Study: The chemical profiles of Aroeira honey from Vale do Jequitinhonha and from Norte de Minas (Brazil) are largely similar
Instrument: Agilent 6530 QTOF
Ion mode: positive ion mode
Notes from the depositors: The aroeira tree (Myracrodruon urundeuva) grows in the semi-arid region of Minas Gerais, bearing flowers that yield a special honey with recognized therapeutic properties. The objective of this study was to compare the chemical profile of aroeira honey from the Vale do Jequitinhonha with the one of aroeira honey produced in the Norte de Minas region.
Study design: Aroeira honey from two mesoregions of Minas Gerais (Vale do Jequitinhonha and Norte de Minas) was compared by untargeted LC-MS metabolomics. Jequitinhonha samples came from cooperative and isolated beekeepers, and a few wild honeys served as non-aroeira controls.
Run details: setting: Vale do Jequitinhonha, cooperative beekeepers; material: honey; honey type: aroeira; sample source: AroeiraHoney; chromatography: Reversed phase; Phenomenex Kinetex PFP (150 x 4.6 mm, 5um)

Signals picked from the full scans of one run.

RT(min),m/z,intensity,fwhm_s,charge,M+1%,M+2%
11.16,657.367,2.7e3,4,1,46,-
11.16,133.101,2.5e3,5,-,-,-
11.16,100.933,1.6e3,17,-,-,-
11.16,127.037,1.6e3,16,-,-,-
11.16,444.245,1.4e3,6,-,-,-
11.16,415.126,1.3e3,8,-,-,-
11.16,402.187,1.1e3,11,-,-,-
11.17,151.112,3.6e3,6,-,-,-
11.17,123.115,3.0e3,7,-,-,-
11.17,321.131,2.2e3,5,-,-,-
11.17,223.063,1.5e3,10,-,-,-
11.17,365.107,1.2e3,6,-,-,-
11.17,548.330,9.9e2,3,-,-,-
11.17,133.050,9.8e2,5,-,-,-
11.17,502.191,1.7e3,6,-,-,-
11.17,243.121,1.5e3,8,-,-,-
11.17,229.141,1.3e3,12,-,-,-
11.17,289.128,1.2e3,16,-,-,-
11.17,197.117,1.1e3,3,-,-,-
11.18,123.117,2.3e3,6,-,-,-
11.18,331.175,2.0e3,5,1,23,-
11.18,305.065,1.5e3,6,-,-,-
11.18,409.145,1.3e3,5,-,-,-
11.18,216.979,1.2e3,15,-,-,-
11.18,269.134,1.2e3,6,-,-,-
11.18,152.114,9.8e2,4,-,-,-
11.18,153.136,9.8e2,4,-,-,-
11.19,251.088,2.2e3,5,-,-,-
11.19,248.092,2.2e3,5,-,-,-
11.19,459.161,1.9e3,3,-,-,-
11.19,182.190,1.8e3,8,-,-,-
11.19,305.062,1.4e3,7,-,-,-
11.19,209.117,1.3e3,5,-,-,-
11.19,153.091,1.3e3,8,-,-,-
11.19,122.130,1.3e3,4,-,-,-
11.19,445.174,1.3e3,4,-,-,-
11.19,392.173,1.3e3,2,-,-,-
11.19,221.080,1.2e3,5,-,-,-
11.19,111.081,1.2e3,4,-,-,-
11.19,159.081,1.2e3,8,-,-,-
11.19,202.084,1.0e3,4,-,-,-
11.20,160.991,2.6e3,10,-,-,-
11.20,329.162,2.1e3,10,-,-,-
11.20,347.167,1.8e3,7,-,-,-
11.21,170.996,1.2e3,24,-,-,-
11.21,161.059,1.2e3,15,-,-,-
11.21,313.167,1.1e3,10,-,-,-
11.21,204.982,1.1e3,3,-,-,-
11.22,266.118,1.9e3,5,-,-,-
11.22,483.176,1.4e3,22,-,-,-
11.22,198.125,1.2e3,10,-,-,-
11.22,111.091,1.1e3,18,-,-,-
11.22,139.074,9.9e2,9,-,-,-
11.22,334.151,1.4e3,4,-,-,-
11.22,249.045,1.1e3,5,-,-,-
11.23,135.044,2.6e3,5,-,-,-
11.23,159.084,1.3e3,8,-,-,-
11.23,110.072,1.1e3,3,-,-,-
11.23,281.047,9.9e2,7,-,-,-
11.24,299.139,3.1e3,5,-,-,-
11.24,255.084,1.1e3,4,-,-,-
11.25,403.194,1.0e3,6,-,-,-
11.25,289.125,1.0e3,3,-,-,-
11.26,347.204,1.1e3,9,-,-,-
11.26,317.155,9.9e2,6,-,-,-
11.26,143.062,9.9e2,10,-,-,-
11.27,144.044,2.2e3,4,-,-,-
11.27,239.126,2.2e3,8,-,-,-
11.27,392.174,1.1e3,3,-,-,-
11.27,253.141,1.0e3,7,-,-,-
11.27,153.132,1.4e3,4,-,-,-
11.28,119.084,1.2e3,11,-,-,-
11.28,299.104,9.9e2,4,-,-,-
11.29,109.101,3.8e3,11,1,15,-
11.29,391.173,3.1e3,5,-,-,-
11.29,253.104,1.9e3,4,-,-,-
11.29,133.064,1.7e3,6,-,-,-
11.29,373.180,1.6e3,8,-,-,-
11.29,105.033,1.6e3,19,-,-,-
11.29,195.097,1.2e3,5,-,-,-
11.29,446.171,1.1e3,9,-,-,-
11.30,207.028,1.1e3,7,-,-,-
11.31,211.063,1.8e3,9,-,-,-
11.31,135.117,1.5e3,11,-,-,-
11.31,303.145,1.3e3,9,-,-,-
11.31,369.063,1.2e3,16,-,-,-
11.31,181.123,1.1e3,15,-,-,-
11.31,254.078,1.1e3,3,-,-,-
11.31,477.822,1.1e3,44,-,-,-
11.32,267.118,3.4e3,7,-,-,-
11.32,201.123,1.8e3,14,-,-,-
11.32,161.059,1.6e3,12,-,-,-
11.32,299.112,1.4e3,5,-,-,-
11.32,211.132,1.4e3,8,-,-,-
11.32,153.127,1.3e3,4,-,-,-
11.32,363.114,1.2e3,16,-,-,-
11.32,149.095,1.1e3,13,-,-,-
11.33,271.152,2.0e3,8,-,-,-
11.33,277.069,1.3e3,5,-,-,-
11.33,273.102,1.2e3,6,-,-,-
11.33,297.238,1.8e3,21,-,-,-
11.33,449.789,1.6e3,16,-,-,-
11.33,343.146,1.4e3,5,-,-,-
11.33,279.158,1.3e3,17,-,-,-
11.33,110.068,1.2e3,7,-,-,-
11.33,281.045,1.2e3,3,-,-,-
11.33,243.120,1.1e3,13,-,-,-
11.34,343.141,1.6e3,4,-,-,-
11.34,221.116,1.1e3,13,-,-,-
11.34,405.166,1.1e3,5,-,-,-
11.34,111.087,1.1e3,7,-,-,-
11.35,239.089,1.2e3,9,-,-,-
11.35,417.208,1.2e3,11,-,-,-
11.36,362.189,3.3e3,5,2,44,-
11.36,701.391,1.4e3,5,-,-,-
11.36,283.085,1.4e3,5,-,-,-
11.36,311.145,1.4e3,5,-,-,-
11.36,417.201,1.1e3,12,-,-,-
11.37,370.177,1.8e3,4,-,-,-
11.37,365.111,1.7e3,3,-,-,-
11.37,393.149,9.9e2,4,-,-,-
11.38,262.976,1.9e3,6,-,-,-
11.38,315.156,1.7e3,25,-,-,-
11.38,268.064,1.6e3,17,-,-,-
11.38,167.036,1.5e3,8,-,-,-
11.38,287.145,1.4e3,13,-,-,-
11.38,350.101,1.4e3,19,-,-,-
11.38,420.201,3.2e3,6,-,-,-
11.38,231.065,2.5e3,5,-,-,-
11.38,329.168,2.2e3,10,-,-,-
11.38,347.172,1.5e3,8,-,-,-
11.38,391.173,1.3e3,4,-,-,-
11.38,250.079,1.3e3,5,-,-,-
11.38,137.061,1.2e3,4,-,-,-
11.38,141.090,1.2e3,14,-,-,-
11.38,123.044,1.1e3,7,-,-,-
11.38,223.026,9.9e2,3,-,-,-
11.39,248.076,4.3e3,4,-,-,-
11.39,597.309,3.0e3,4,1,36,-
11.39,108.056,2.9e3,4,-,-,-
11.39,255.115,2.4e3,6,-,-,-
11.39,220.025,2.3e3,5,-,-,-
11.39,178.999,2.1e3,5,-,-,-
11.39,385.083,1.6e3,6,-,-,-
11.39,389.118,1.3e3,3,-,-,-
11.39,271.086,1.3e3,2,-,-,-
11.39,293.134,1.3e3,5,-,-,-
11.39,239.121,1.2e3,10,-,-,-
11.39,521.170,1.1e3,3,-,-,-
11.39,136.110,1.1e3,5,-,-,-
11.39,455.032,1.1e3,3,-,-,-
11.39,377.175,1.1e3,7,-,-,-
11.39,189.043,1.1e3,4,-,-,-
11.39,450.206,1.0e3,7,-,-,-
11.39,575.091,1.0e3,2,-,-,-
11.39,223.092,1.0e3,10,-,-,-
11.39,287.018,9.8e2,5,-,-,-
11.40,211.033,4.2e3,5,-,-,-
11.40,302.993,3.7e3,4,-,-,-
11.40,264.054,3.5e3,4,-,-,-
11.40,231.068,3.4e3,5,-,-,-
11.40,210.968,2.5e3,5,-,-,-
11.40,387.053,2.4e3,2,-,-,-
11.40,537.144,2.3e3,3,-,-,-
11.40,232.062,2.1e3,5,-,-,-
11.40,427.100,1.9e3,10,-,-,-
11.40,217.038,1.8e3,5,-,-,-
11.40,213.044,1.7e3,4,-,-,-
11.40,177.993,1.6e3,4,-,-,-
11.40,352.097,1.6e3,3,-,-,-
11.40,163.004,1.5e3,3,-,-,-
11.40,377.087,1.5e3,3,-,-,-
11.40,483.169,1.5e3,3,-,-,-
11.40,375.072,1.4e3,3,-,-,-
11.40,107.048,1.3e3,7,-,-,-
11.40,305.154,1.0e3,3,-,-,-
11.41,246.043,4.3e3,5,1,24,-
11.41,375.146,3.8e3,3,-,-,-
11.41,236.047,1.6e3,4,-,-,-
11.41,221.067,1.5e3,5,-,-,-
11.41,136.075,1.5e3,6,-,-,-
11.41,295.113,1.5e3,5,-,-,-
11.41,237.040,1.5e3,4,-,-,-
11.41,247.084,1.5e3,3,-,-,-
11.41,245.077,1.4e3,9,-,-,-
11.41,421.203,1.4e3,3,-,-,-
11.41,213.040,1.3e3,5,-,-,-
11.41,198.128,1.3e3,26,-,-,-
11.41,289.130,1.2e3,5,-,-,-
11.41,451.021,1.2e3,4,-,-,-
11.41,240.995,1.1e3,5,-,-,-
11.41,320.114,1.1e3,4,-,-,-
11.41,191.002,1.1e3,4,-,-,-
11.41,117.990,1.1e3,4,-,-,-
11.41,273.003,1.1e3,4,-,-,-
11.41,349.180,1.1e3,10,-,-,-
11.42,130.064,3.5e3,5,-,-,-
11.42,193.016,2.3e3,5,-,-,-
11.42,225.017,2.3e3,6,-,-,-
11.42,403.193,1.2e3,6,-,-,-
